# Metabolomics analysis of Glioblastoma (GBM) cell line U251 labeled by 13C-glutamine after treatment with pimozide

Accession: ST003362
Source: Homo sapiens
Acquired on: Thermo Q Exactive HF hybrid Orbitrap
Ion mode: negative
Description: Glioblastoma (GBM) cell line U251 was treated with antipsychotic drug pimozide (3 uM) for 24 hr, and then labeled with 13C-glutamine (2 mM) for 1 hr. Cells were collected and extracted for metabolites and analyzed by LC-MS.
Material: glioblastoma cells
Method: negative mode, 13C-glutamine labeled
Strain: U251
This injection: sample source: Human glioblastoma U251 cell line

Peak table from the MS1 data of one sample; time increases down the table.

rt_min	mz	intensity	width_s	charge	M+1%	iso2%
4.98	258.818	1.4e5	11	-	-	-
4.98	82.954	1.0e6	2	-	-	-
4.98	315.833	6.2e5	7	1	14	-
4.98	84.951	3.7e5	2	-	-	-
4.98	256.822	1.5e5	11	-	-	-
4.98	169.834	2.9e5	10	-	-	-
4.98	291.882	1.3e5	10	-	-	-
4.99	259.816	6.6e5	12	-	-	-
4.99	167.837	2.2e5	10	-	-	-
4.99	173.009	1.6e5	8	-	-	-
5.00	260.970	2.1e5	3	1	16	-
5.00	157.931	2.1e5	4	1	12	-
5.00	285.909	2.4e5	4	-	-	-
5.00	215.973	1.4e5	3	-	-	-
5.00	68.996	1.8e5	72	-	-	-
5.01	99.045	2.5e5	3	-	-	-
5.02	348.888	8.1e5	5	1	12	69
5.02	251.059	6.0e5	2	1	12	-
5.02	153.001	2.5e5	5	-	-	-
5.02	94.995	3.5e5	10	-	-	-
5.03	175.025	3.3e5	4	-	-	-
5.03	178.978	1.6e5	59	-	-	-
5.03	288.876	1.1e6	4	-	-	-
5.03	290.873	1.1e6	4	-	-	-
5.03	276.054	4.6e5	3	-	-	-
5.03	292.870	3.5e5	4	-	-	-
5.03	272.957	2.9e5	4	-	-	-
5.03	252.900	2.2e5	4	-	-	-
5.03	305.044	2.0e5	5	-	-	-
5.03	235.003	1.9e5	4	-	-	-
5.03	223.064	1.5e5	2	-	-	-
5.03	247.935	1.4e5	4	-	-	-
5.03	268.963	1.4e5	4	-	-	-
5.04	219.033	3.9e5	26	-	-	-
5.04	225.966	1.6e5	4	-	-	-
5.04	164.012	2.3e5	4	-	-	-
5.05	252.087	7.0e5	3	1	11	-
5.05	210.958	4.2e5	4	-	-	-
5.05	248.932	3.2e5	5	-	-	-
5.05	129.033	2.2e5	4	-	-	-
